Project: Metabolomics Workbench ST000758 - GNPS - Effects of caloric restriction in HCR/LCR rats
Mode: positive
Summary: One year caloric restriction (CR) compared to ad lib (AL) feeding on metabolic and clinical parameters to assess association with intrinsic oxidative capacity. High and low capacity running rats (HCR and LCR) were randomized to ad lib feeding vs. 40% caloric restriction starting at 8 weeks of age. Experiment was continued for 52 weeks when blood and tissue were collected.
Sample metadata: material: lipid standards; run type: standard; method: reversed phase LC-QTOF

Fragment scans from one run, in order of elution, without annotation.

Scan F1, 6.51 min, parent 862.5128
vs [above 50% of base peak]: 715.459 / 802.487
s [20-50%]: 532.235
m [5-20%]: 445.200 / 463.211 / 820.502 / 862.519
w [below 5%]: 733.453 / 824.480

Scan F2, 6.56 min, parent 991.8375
vs [above 50% of base peak]: 991.826
m [5-20%]: 955.763
w [below 5%]: 59.062 / 59.066 / 931.448 / 931.466

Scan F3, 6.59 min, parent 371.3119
vs [above 50% of base peak]: 268.978
s [20-50%]: 59.063 / 129.054 / 268.261 / 354.378
m [5-20%]: 88.113 / 95.089 / 111.044 / 147.066 / 166.948 / 184.963 / 194.956 / 195.032 / 241.178 / 249.049 / 259.192 / 266.991 / 310.974 / 312.333 / 354.173 / 354.258 / 354.337

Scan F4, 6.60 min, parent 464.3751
vs [above 50% of base peak]: 74.098 / 447.109 / 447.350 / 464.374
s [20-50%]: 149.026 / 343.017
m [5-20%]: 171.137 / 223.065 / 307.195 / 341.019 / 341.026 / 371.100 / 429.100 / 431.091 / 435.330 / 446.287
w [below 5%]: 149.911 / 159.111 / 165.039 / 362.009

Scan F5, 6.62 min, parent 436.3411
vs [above 50% of base peak]: 149.024 / 436.337
s [20-50%]: 391.284 / 419.309
m [5-20%]: 71.090 / 88.113 / 167.038 / 271.978 / 293.192 / 376.185 / 401.244 / 419.268
w [below 5%]: 71.104 / 97.069 / 167.029 / 187.919 / 279.153

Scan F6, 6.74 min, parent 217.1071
vs [above 50% of base peak]: 217.106
s [20-50%]: 98.974 / 155.070 / 157.018 / 173.084
m [5-20%]: 158.017 / 175.027 / 180.982
w [below 5%]: 55.056 / 83.050 / 111.040 / 174.994

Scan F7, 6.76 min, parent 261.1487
vs [above 50% of base peak]: 98.975
s [20-50%]: 99.981 / 140.000 / 159.000 / 159.030 / 159.999 / 201.060 / 226.190
m [5-20%]: 83.000 / 116.985 / 140.991 / 141.005 / 141.037 / 141.043 / 158.015 / 160.031 / 177.043 / 200.019 / 200.058 / 201.003 / 201.026 / 220.019

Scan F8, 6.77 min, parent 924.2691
vs [above 50% of base peak]: 924.267
s [20-50%]: 355.069 / 371.101
m [5-20%]: 341.017 / 429.087 / 445.119 / 889.229
w [below 5%]: 221.088 / 223.062 / 266.997 / 268.977 / 281.049 / 285.005 / 297.081 / 299.063 / 359.027 / 415.039 / 503.108 / 519.134 / 651.147 / 873.206 / 921.304

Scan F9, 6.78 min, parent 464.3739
vs [above 50% of base peak]: 74.098 / 149.025 / 435.339
s [20-50%]: 138.065 / 223.070 / 447.119 / 447.343 / 447.362 / 464.372
m [5-20%]: 149.054 / 181.017 / 341.014 / 447.092

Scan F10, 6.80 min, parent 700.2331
vs [above 50% of base peak]: 355.070 / 371.101 / 593.159 / 700.233
m [5-20%]: 221.084 / 223.063 / 266.998 / 281.049 / 297.087 / 341.020 / 369.127 / 400.983 / 415.030 / 429.088 / 445.117 / 489.050 / 503.106 / 519.153 / 577.122 / 602.511
w [below 5%]: 299.061 / 580.538

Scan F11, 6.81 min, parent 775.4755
vs [above 50% of base peak]: 715.457
m [5-20%]: 445.202 / 463.216 / 775.476
w [below 5%]: 733.470

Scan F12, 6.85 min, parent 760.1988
vs [above 50% of base peak]: 760.200
s [20-50%]: 355.069 / 371.101
m [5-20%]: 223.062 / 281.051 / 429.089
w [below 5%]: 207.034 / 225.047 / 266.998 / 285.013 / 297.081 / 299.063 / 341.016 / 373.079 / 415.029 / 445.121 / 447.094 / 503.111 / 505.086 / 521.125 / 637.095 / 653.117

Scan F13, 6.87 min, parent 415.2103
vs [above 50% of base peak]: 415.210
m [5-20%]: 303.087
w [below 5%]: 88.113 / 214.950 / 256.963 / 295.143 / 301.138 / 303.136

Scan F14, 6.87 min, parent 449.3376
vs [above 50% of base peak]: 59.063 / 449.335
w [below 5%]: 198.961

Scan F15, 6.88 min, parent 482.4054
vs [above 50% of base peak]: 283.176 / 482.399
s [20-50%]: 465.376
m [5-20%]: 89.064 / 133.086 / 177.111 / 299.065 / 465.459
w [below 5%]: 79.068 / 89.055

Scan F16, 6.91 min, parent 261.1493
vs [above 50% of base peak]: 98.975 / 158.993
s [20-50%]: 99.978 / 140.003 / 160.001
m [5-20%]: 99.991 / 108.088 / 141.004 / 141.039 / 141.049 / 159.036 / 160.041 / 178.005 / 201.029 / 201.070 / 226.181

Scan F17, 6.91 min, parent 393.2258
vs [above 50% of base peak]: 149.023 / 150.026 / 151.026
s [20-50%]: 281.165
m [5-20%]: 71.088 / 113.133 / 168.035 / 169.040 / 272.941 / 280.163 / 322.251 / 348.319
w [below 5%]: 57.072 / 72.090 / 114.135 / 121.026 / 167.030 / 167.042 / 263.154

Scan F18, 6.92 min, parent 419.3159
vs [above 50% of base peak]: 149.024 / 419.320
s [20-50%]: 384.334
m [5-20%]: 71.090 / 127.147 / 384.308
w [below 5%]: 57.039

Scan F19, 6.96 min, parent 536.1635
vs [above 50% of base peak]: 281.050 / 536.165
s [20-50%]: 415.037 / 503.108 / 519.139
m [5-20%]: 147.065 / 221.085 / 299.061 / 326.966 / 341.018
w [below 5%]: 73.047 / 149.045 / 223.066 / 265.020 / 297.082 / 534.449

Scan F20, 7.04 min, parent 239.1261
vs [above 50% of base peak]: 163.077
s [20-50%]: 105.033
m [5-20%]: 59.054 / 77.041 / 161.031 / 180.974 / 221.154

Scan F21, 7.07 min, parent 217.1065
vs [above 50% of base peak]: 217.104
s [20-50%]: 98.976 / 155.073
m [5-20%]: 83.050 / 133.976 / 157.020 / 175.984
w [below 5%]: 54.989 / 55.057 / 115.952

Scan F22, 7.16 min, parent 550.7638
vs [above 50% of base peak]: 533.450 / 534.534
s [20-50%]: 532.528 / 533.415
m [5-20%]: 280.269

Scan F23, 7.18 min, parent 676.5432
vs [above 50% of base peak]: 676.538
s [20-50%]: 492.344 / 541.413
m [5-20%]: 334.239 / 352.250 / 433.276 / 492.367 / 604.491
w [below 5%]: 297.279 / 309.214 / 352.285 / 363.265 / 370.264 / 387.262 / 433.263 / 492.279

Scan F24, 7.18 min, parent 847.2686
vs [above 50% of base peak]: 847.263
s [20-50%]: 184.072 / 571.499 / 762.607
m [5-20%]: 492.351 / 510.354 / 571.515 / 762.565 / 787.581
w [below 5%]: 572.028 / 762.645

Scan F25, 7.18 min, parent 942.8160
vs [above 50% of base peak]: 534.523 / 552.534
m [5-20%]: 264.267
w [below 5%]: 516.498 / 516.520 / 784.593 / 860.563

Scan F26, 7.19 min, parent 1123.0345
vs [above 50% of base peak]: 847.270
s [20-50%]: 1123.025
m [5-20%]: 571.510 / 762.602 / 847.772 / 847.791
w [below 5%]: 572.000 / 763.610 / 847.319

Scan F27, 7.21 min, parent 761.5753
vs [above 50% of base peak]: 184.073 / 761.574
s [20-50%]: 534.520 / 574.498 / 575.517
m [5-20%]: 371.228 / 574.541 / 638.101 / 726.172
w [below 5%]: 193.144 / 371.253

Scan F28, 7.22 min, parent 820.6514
vs [above 50% of base peak]: 762.599
m [5-20%]: 184.074 / 820.652

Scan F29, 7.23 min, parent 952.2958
vs [above 50% of base peak]: 676.545 / 952.303
s [20-50%]: 492.347 / 860.741
m [5-20%]: 401.194 / 676.576
w [below 5%]: 334.240 / 541.412 / 541.434 / 677.048 / 677.081 / 762.583 / 880.748

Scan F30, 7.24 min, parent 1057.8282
vs [above 50% of base peak]: 781.572 / 782.077 / 1057.840
m [5-20%]: 492.346 / 782.574
w [below 5%]: 493.354 / 579.537 / 646.451 / 646.948 / 654.280 / 763.608 / 800.540 / 924.535

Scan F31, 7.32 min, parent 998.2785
vs [above 50% of base peak]: 998.287
m [5-20%]: 341.019 / 355.069 / 371.101 / 429.089 / 445.117 / 503.104 / 963.253
w [below 5%]: 221.084 / 267.000 / 281.049 / 285.010 / 297.086 / 299.063 / 359.026 / 415.033 / 519.133 / 593.154 / 667.177 / 741.193 / 784.611 / 963.208

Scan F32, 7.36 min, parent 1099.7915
vs [above 50% of base peak]: 1099.802
s [20-50%]: 579.535
m [5-20%]: 580.534 / 720.554 / 721.555
w [below 5%]: 537.404 / 581.529 / 586.231 / 742.559 / 762.591 / 763.599 / 769.604 / 785.578 / 851.437 / 851.475 / 852.455 / 881.505 / 899.537 / 1096.270

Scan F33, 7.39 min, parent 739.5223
vs [above 50% of base peak]: 739.531
s [20-50%]: 579.535
m [5-20%]: 586.217
w [below 5%]: 290.937 / 296.229 / 349.318 / 413.257 / 492.356 / 537.388 / 538.420 / 543.185 / 556.495 / 580.557 / 581.530 / 599.225 / 599.235 / 604.425 / 629.288 / 680.518 / 704.586 / 715.459 / 733.480

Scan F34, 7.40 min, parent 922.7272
vs [above 50% of base peak]: 515.412 / 532.438
s [20-50%]: 329.214
m [5-20%]: 143.018 / 391.282 / 758.499 / 818.569 / 862.578 / 922.715
w [below 5%]: 579.539 / 715.468 / 776.539 / 862.477 / 862.525 / 878.499

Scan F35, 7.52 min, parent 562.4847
vs [above 50% of base peak]: 517.461
m [5-20%]: 545.455 / 562.478

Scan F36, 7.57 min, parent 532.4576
vs [above 50% of base peak]: 515.411
s [20-50%]: 143.016 / 329.214
w [below 5%]: 55.021 / 89.006 / 115.022 / 161.025 / 347.226

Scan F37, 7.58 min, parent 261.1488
vs [above 50% of base peak]: 98.976
s [20-50%]: 139.999 / 141.007 / 158.995 / 159.032 / 160.039
m [5-20%]: 99.980 / 141.043 / 177.008 / 201.024 / 201.061 / 201.098 / 219.054 / 226.183 / 261.147
w [below 5%]: 100.971 / 160.006 / 176.941 / 200.924

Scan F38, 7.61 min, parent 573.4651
vs [above 50% of base peak]: 573.464
s [20-50%]: 59.062
m [5-20%]: 538.486
w [below 5%]: 182.188 / 183.123 / 183.194 / 183.208 / 299.260 / 411.340 / 538.463 / 571.642

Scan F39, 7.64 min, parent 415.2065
vs [above 50% of base peak]: 415.209
m [5-20%]: 256.973 / 294.917 / 312.966
w [below 5%]: 88.114 / 89.117 / 189.013 / 214.949 / 232.960 / 303.084 / 303.146 / 310.304 / 354.928 / 355.210

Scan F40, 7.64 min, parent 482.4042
vs [above 50% of base peak]: 482.402
s [20-50%]: 283.174 / 465.375
m [5-20%]: 89.062 / 133.087 / 465.472
w [below 5%]: 177.109

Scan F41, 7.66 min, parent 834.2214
vs [above 50% of base peak]: 834.223
s [20-50%]: 534.971 / 623.035 / 711.114 / 727.138 / 817.187
m [5-20%]: 221.079 / 355.065 / 563.068 / 623.055 / 697.075 / 785.130 / 799.160 / 799.188 / 799.199 / 817.220
w [below 5%]: 460.942 / 579.103 / 608.976 / 608.998 / 637.095 / 697.045

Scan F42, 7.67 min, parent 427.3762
vs [above 50% of base peak]: 185.113 / 323.021 / 324.321
s [20-50%]: 139.111 / 344.981 / 410.407
m [5-20%]: 341.030

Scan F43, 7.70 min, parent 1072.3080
vs [above 50% of base peak]: 1072.305
m [5-20%]: 355.069 / 371.101 / 429.089 / 445.120 / 1037.270
w [below 5%]: 221.084 / 223.064 / 267.000 / 281.050 / 297.081 / 299.061 / 341.017 / 359.031 / 415.035 / 503.105 / 519.136 / 577.128 / 663.449 / 664.456 / 665.459 / 681.477

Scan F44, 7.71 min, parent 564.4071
vs [above 50% of base peak]: 361.190 / 547.387 / 564.411
m [5-20%]: 55.020 / 120.979 / 174.986 / 192.996 / 519.472 / 529.401 / 547.424 / 547.465 / 547.501
w [below 5%]: 73.030 / 165.058 / 273.204 / 277.184

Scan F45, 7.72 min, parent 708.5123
vs [above 50% of base peak]: 708.508
s [20-50%]: 607.394 / 663.446
m [5-20%]: 495.263 / 551.325 / 579.517
w [below 5%]: 439.198 / 495.284 / 551.364 / 579.543 / 593.564 / 663.482

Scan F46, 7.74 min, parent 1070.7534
vs [above 50% of base peak]: 663.451
s [20-50%]: 680.477
m [5-20%]: 607.391 / 1070.766
w [below 5%]: 495.260 / 551.327

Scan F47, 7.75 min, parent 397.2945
vs [above 50% of base peak]: 397.290
s [20-50%]: 380.218
m [5-20%]: 155.033 / 173.037 / 216.943 / 256.963 / 274.972 / 285.168 / 352.351 / 380.247
w [below 5%]: 98.974 / 101.057 / 149.020 / 149.027 / 150.026 / 187.949

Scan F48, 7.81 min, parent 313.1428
vs [above 50% of base peak]: 91.056 / 149.022
m [5-20%]: 121.031 / 183.058 / 205.082 / 236.130 / 296.190 / 313.147
w [below 5%]: 149.048 / 205.099

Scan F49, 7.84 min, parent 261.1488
vs [above 50% of base peak]: 98.977 / 140.002 / 160.035
s [20-50%]: 99.978 / 158.998 / 160.000 / 200.026 / 201.022
m [5-20%]: 59.062 / 88.117 / 95.089 / 141.040 / 177.013 / 200.065 / 201.016 / 244.126
w [below 5%]: 139.000 / 159.037

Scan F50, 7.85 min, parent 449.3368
vs [above 50% of base peak]: 59.063 / 449.340
w [below 5%]: 149.020 / 329.028 / 432.312

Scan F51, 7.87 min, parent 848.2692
vs [above 50% of base peak]: 848.273
s [20-50%]: 355.070 / 371.101
m [5-20%]: 341.016 / 429.091 / 445.119 / 519.139
w [below 5%]: 223.062 / 267.001 / 281.052 / 285.015 / 297.084 / 299.059 / 359.028 / 503.107 / 577.125 / 593.153 / 786.532 / 788.519

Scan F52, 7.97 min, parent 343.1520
vs [above 50% of base peak]: 163.074 / 240.236
s [20-50%]: 88.118 / 105.033 / 260.949 / 282.982 / 326.307
m [5-20%]: 59.064 / 138.967 / 161.138 / 162.989 / 165.004 / 165.177 / 241.029 / 326.328
w [below 5%]: 83.032

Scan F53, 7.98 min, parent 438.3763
vs [above 50% of base peak]: 239.149 / 438.375
s [20-50%]: 257.975 / 421.358
m [5-20%]: 88.111 / 133.087 / 149.022 / 155.031 / 173.042 / 177.109 / 256.983 / 317.993 / 393.292 / 397.290 / 403.238 / 415.307 / 421.228 / 421.346
w [below 5%]: 89.061 / 247.243 / 275.977 / 378.081

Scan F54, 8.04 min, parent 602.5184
vs [above 50% of base peak]: 602.522
s [20-50%]: 88.113
w [below 5%]: 88.078 / 203.065 / 221.082 / 384.305 / 414.283 / 427.294 / 441.327 / 483.366 / 543.251

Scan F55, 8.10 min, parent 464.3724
vs [above 50% of base peak]: 74.098 / 429.097
s [20-50%]: 88.116 / 149.024 / 341.011 / 341.996 / 447.346 / 464.375
m [5-20%]: 85.118 / 141.160 / 149.041 / 149.047 / 225.040 / 307.839 / 359.042 / 372.086 / 429.076 / 447.114
w [below 5%]: 73.012 / 147.028 / 223.067 / 435.335

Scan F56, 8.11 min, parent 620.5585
vs [above 50% of base peak]: 230.247 / 620.561
s [20-50%]: 88.112 / 525.213 / 555.263
m [5-20%]: 272.939 / 284.970 / 533.355 / 540.463 / 602.331
w [below 5%]: 74.102 / 411.161 / 491.274 / 537.228 / 603.455

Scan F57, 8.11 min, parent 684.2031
vs [above 50% of base peak]: 684.201
s [20-50%]: 341.018 / 429.088
m [5-20%]: 221.084 / 355.070
w [below 5%]: 73.048 / 147.066 / 149.044 / 207.032 / 225.042 / 239.093 / 266.999 / 281.050 / 285.009 / 295.102 / 299.063 / 324.986 / 359.028 / 400.984 / 445.122 / 475.002 / 489.052

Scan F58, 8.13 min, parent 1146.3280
vs [above 50% of base peak]: 1146.320
s [20-50%]: 355.070
m [5-20%]: 341.022 / 371.097 / 429.089 / 445.118 / 503.106 / 1111.281
w [below 5%]: 221.083 / 266.996 / 281.050 / 297.076 / 299.060 / 359.028 / 503.134 / 519.126 / 577.135 / 1111.330

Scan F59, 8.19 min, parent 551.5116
vs [above 50% of base peak]: 421.359 / 422.360 / 478.423 / 551.515
s [20-50%]: 149.059 / 150.062 / 477.421 / 534.485
m [5-20%]: 107.049 / 108.052 / 151.065 / 167.070 / 168.072 / 169.076 / 420.354
w [below 5%]: 109.055 / 152.068 / 163.111 / 164.113 / 165.115 / 419.355 / 476.416

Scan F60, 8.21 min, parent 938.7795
vs [above 50% of base peak]: 391.285 / 548.503
s [20-50%]: 419.351 / 475.413
m [5-20%]: 149.023 / 279.158 / 531.475 / 938.780
w [below 5%]: 149.060 / 167.033 / 167.070 / 261.148 / 408.310

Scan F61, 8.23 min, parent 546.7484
vs [above 50% of base peak]: 529.365 / 529.444
s [20-50%]: 399.275 / 427.311
m [5-20%]: 83.051 / 121.063 / 149.059 / 403.245 / 419.344 / 419.360 / 475.417
w [below 5%]: 167.069 / 276.173 / 291.237

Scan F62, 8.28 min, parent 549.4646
vs [above 50% of base peak]: 149.060 / 420.356 / 476.418
s [20-50%]: 150.063 / 167.070 / 419.352 / 475.415 / 532.481
m [5-20%]: 107.050 / 108.053 / 163.112 / 168.074
w [below 5%]: 164.115 / 205.122 / 206.125 / 219.174 / 220.177

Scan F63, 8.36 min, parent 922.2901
vs [above 50% of base peak]: 922.289
s [20-50%]: 355.070 / 371.101
m [5-20%]: 281.053 / 341.018 / 429.088 / 445.119
w [below 5%]: 221.083 / 223.063 / 266.997 / 285.010 / 297.082 / 299.062 / 359.028 / 503.100 / 515.411 / 519.138 / 532.440 / 577.128 / 799.173 / 815.206 / 862.549
